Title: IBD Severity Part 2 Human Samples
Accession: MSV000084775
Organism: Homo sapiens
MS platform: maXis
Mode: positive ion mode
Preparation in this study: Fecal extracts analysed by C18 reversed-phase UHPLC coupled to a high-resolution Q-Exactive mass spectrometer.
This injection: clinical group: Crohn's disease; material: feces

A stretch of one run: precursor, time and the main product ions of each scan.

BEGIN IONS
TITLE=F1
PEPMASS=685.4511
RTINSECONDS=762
175.036 502
175.073 428
200.947 502
216.925 965
226.953 999
280.896 405
315.191 371
683.599 360
END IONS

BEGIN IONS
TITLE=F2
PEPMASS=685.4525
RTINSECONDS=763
64.978 198
137.059 217
148.983 287
158.965 258
216.922 999
218.921 315
226.952 435
227.956 287
243.942 277
251.128 281
280.896 334
293.138 224
683.332 221
683.627 236
END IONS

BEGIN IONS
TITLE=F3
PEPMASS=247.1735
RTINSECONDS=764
66.035 33
83.062 108
107.062 97
124.088 999
125.090 103
148.088 196
149.089 56
165.114 45
END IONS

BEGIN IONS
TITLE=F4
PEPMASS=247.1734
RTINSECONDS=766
66.033 39
83.062 78
84.065 23
107.061 121
108.066 14
119.977 15
124.088 999
125.093 58
148.087 152
149.091 25
165.113 57
END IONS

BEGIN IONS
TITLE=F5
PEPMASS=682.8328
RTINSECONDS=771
90.980 518
156.988 388
158.965 299
206.899 486
208.895 378
216.924 999
218.925 318
226.954 770
306.790 271
309.189 341
329.189 345
445.108 308
641.383 275
END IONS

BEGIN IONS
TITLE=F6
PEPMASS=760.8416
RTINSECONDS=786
64.978 61
90.978 142
101.073 73
158.964 208
200.951 77
216.924 480
218.922 177
226.952 999
284.913 127
352.899 475
354.891 129
362.931 267
394.886 54
420.882 289
422.885 136
430.915 102
487.946 54
556.857 80
558.854 53
END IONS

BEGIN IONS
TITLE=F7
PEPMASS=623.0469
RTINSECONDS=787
80.948 70
90.977 188
158.965 205
200.952 104
216.921 467
226.953 674
284.914 53
292.925 52
311.951 50
331.952 134
333.946 59
352.901 136
352.950 49
362.923 48
393.975 97
413.976 78
455.987 188
457.985 96
475.999 133
476.997 59
477.990 302
478.993 57
540.007 999
541.001 98
558.018 352
602.035 67
END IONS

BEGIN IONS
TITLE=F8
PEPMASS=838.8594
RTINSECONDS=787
90.976 45
158.965 222
216.923 49
226.953 999
266.961 34
294.941 123
295.941 38
298.970 36
306.902 37
336.926 48
352.897 58
362.926 506
363.929 32
410.850 32
430.915 729
431.921 30
432.919 38
445.936 31
498.905 51
530.859 33
566.886 54
567.892 33
570.805 30
635.868 29
END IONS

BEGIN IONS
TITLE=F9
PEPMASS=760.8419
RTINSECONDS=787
101.071 40
158.965 258
200.957 62
216.923 195
218.922 40
226.952 999
228.957 44
280.900 45
294.939 77
336.920 41
352.896 336
354.899 175
362.928 260
404.911 42
420.890 264
421.894 37
422.884 118
430.911 127
486.939 36
490.870 43
498.880 35
556.856 62
END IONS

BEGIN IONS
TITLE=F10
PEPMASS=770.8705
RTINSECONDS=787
90.977 29
158.965 141
200.953 54
216.924 65
226.953 999
242.943 21
294.945 56
352.898 25
362.927 300
430.917 322
498.902 44
567.889 20
END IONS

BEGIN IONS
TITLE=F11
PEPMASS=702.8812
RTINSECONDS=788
90.978 51
158.964 106
200.953 27
206.890 13
216.920 15
218.920 13
226.952 999
227.955 26
294.939 58
362.927 222
430.917 86
472.901 13
498.901 14
END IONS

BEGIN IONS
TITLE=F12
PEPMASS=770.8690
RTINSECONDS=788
90.979 46
158.964 140
200.951 24
216.922 52
226.952 999
227.954 26
294.942 21
295.947 24
306.909 19
354.901 20
362.927 359
372.937 23
420.875 21
430.916 208
498.903 46
500.106 22
566.891 36
END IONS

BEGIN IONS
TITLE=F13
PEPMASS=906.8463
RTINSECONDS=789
90.978 146
124.088 201
158.963 160
174.942 91
200.956 81
226.952 993
227.955 57
242.928 65
247.169 299
294.937 58
336.929 45
347.221 41
362.926 950
430.915 999
431.919 76
478.844 42
488.874 41
496.921 46
498.902 533
556.853 66
566.888 231
608.880 68
634.878 117
702.863 99
770.861 58
771.836 39
END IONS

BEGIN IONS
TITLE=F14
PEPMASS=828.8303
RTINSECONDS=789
64.979 52
90.977 81
158.965 139
200.954 93
216.922 186
218.918 48
226.952 999
284.908 53
286.909 76
294.934 130
336.931 59
352.900 345
354.902 98
362.925 327
404.920 49
420.885 443
422.879 179
430.916 228
472.899 105
488.874 173
489.879 65
490.871 81
524.825 47
556.860 105
558.856 70
624.858 74
692.846 45
END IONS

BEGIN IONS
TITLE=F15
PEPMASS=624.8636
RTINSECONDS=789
90.976 14
158.964 37
200.952 20
216.923 85
218.921 32
226.952 135
227.954 13
393.966 15
413.975 12
415.974 21
455.990 10
457.988 12
475.994 13
477.987 30
540.008 99
541.005 23
558.013 42
622.028 999
623.035 178
END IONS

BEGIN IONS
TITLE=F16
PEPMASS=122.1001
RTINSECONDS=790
64.924 22
65.040 45
66.046 88
77.039 281
78.042 43
79.056 328
80.050 63
81.072 19
89.038 25
91.051 48
92.049 89
93.056 40
93.069 37
94.063 36
96.050 47
103.054 24
104.051 44
105.048 40
106.066 999
107.072 454
108.077 62
110.057 18
119.073 22
120.082 324
122.097 473
END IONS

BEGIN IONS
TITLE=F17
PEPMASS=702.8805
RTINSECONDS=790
90.978 22
158.965 163
200.954 16
226.952 999
227.954 24
242.924 12
291.912 16
294.943 25
296.867 14
362.927 297
363.928 17
430.915 100
498.899 19
END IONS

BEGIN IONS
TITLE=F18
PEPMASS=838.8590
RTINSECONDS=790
90.978 40
106.952 24
158.966 157
200.948 30
218.922 17
226.953 999
227.958 65
228.953 34
242.930 17
292.957 21
294.939 202
326.907 20
352.901 26
362.927 727
363.928 42
364.930 20
404.913 17
430.838 25
430.915 806
431.921 86
432.925 36
498.898 157
499.935 18
566.889 136
634.876 43
640.832 22
702.871 17
770.842 27
END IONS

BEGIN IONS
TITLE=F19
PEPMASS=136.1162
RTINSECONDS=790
64.928 60
77.040 68
79.056 116
80.052 96
93.068 61
95.050 66
103.058 51
106.065 269
108.080 51
120.083 999
121.088 553
122.096 62
134.095 142
END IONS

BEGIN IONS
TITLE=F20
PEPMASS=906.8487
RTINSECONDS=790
90.978 51
124.090 78
158.964 97
226.953 999
227.960 50
247.166 78
294.940 132
336.934 38
362.928 753
363.933 39
420.885 65
430.915 954
431.919 96
432.920 33
488.870 34
498.902 417
499.907 64
556.856 40
566.890 216
634.874 189
676.864 40
702.866 113
703.863 31
END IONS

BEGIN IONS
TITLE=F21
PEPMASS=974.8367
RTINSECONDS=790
158.965 142
226.952 581
242.925 43
294.937 50
362.931 370
381.188 41
394.881 40
430.915 999
431.916 46
472.904 54
498.899 358
499.906 76
504.429 40
563.856 73
566.893 447
567.890 41
634.872 252
635.886 96
702.858 198
770.758 51
770.862 54
END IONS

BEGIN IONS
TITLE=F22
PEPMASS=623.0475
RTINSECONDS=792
64.978 52
200.954 87
216.923 78
226.952 139
280.894 135
282.889 76
288.952 52
351.959 66
373.968 62
393.972 171
413.976 139
415.966 72
455.991 193
475.990 259
477.988 238
478.990 56
540.005 999
558.010 308
END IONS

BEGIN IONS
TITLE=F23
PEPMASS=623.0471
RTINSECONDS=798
125.993 47
289.942 59
290.927 49
331.956 119
351.960 91
353.958 50
393.972 192
413.978 113
415.974 171
455.987 216
457.984 64
475.995 208
477.990 457
478.992 53
540.006 999
541.010 141
558.017 335
END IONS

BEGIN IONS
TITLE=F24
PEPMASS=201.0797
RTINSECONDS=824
55.936 93
56.944 89
70.958 72
71.930 221
72.937 999
74.932 275
78.998 94
84.960 109
89.940 101
90.947 128
96.938 53
97.974 77
100.936 80
107.950 53
115.961 106
115.979 99
118.943 69
120.950 56
128.953 149
131.974 304
140.960 105
153.954 56
158.973 87
176.984 91
END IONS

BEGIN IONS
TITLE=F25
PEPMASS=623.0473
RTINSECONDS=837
289.944 51
291.941 43
331.956 98
351.962 70
353.956 54
393.971 171
413.979 126
415.972 122
455.988 200
457.983 65
475.993 205
477.988 416
540.007 999
541.011 105
558.017 289
559.021 49
END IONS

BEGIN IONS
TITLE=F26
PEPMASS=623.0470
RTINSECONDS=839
289.946 41
331.955 77
351.961 68
393.974 173
413.975 111
415.973 99
455.988 170
457.985 52
475.995 178
477.991 322
478.986 62
540.008 999
541.012 111
558.016 304
559.020 42
END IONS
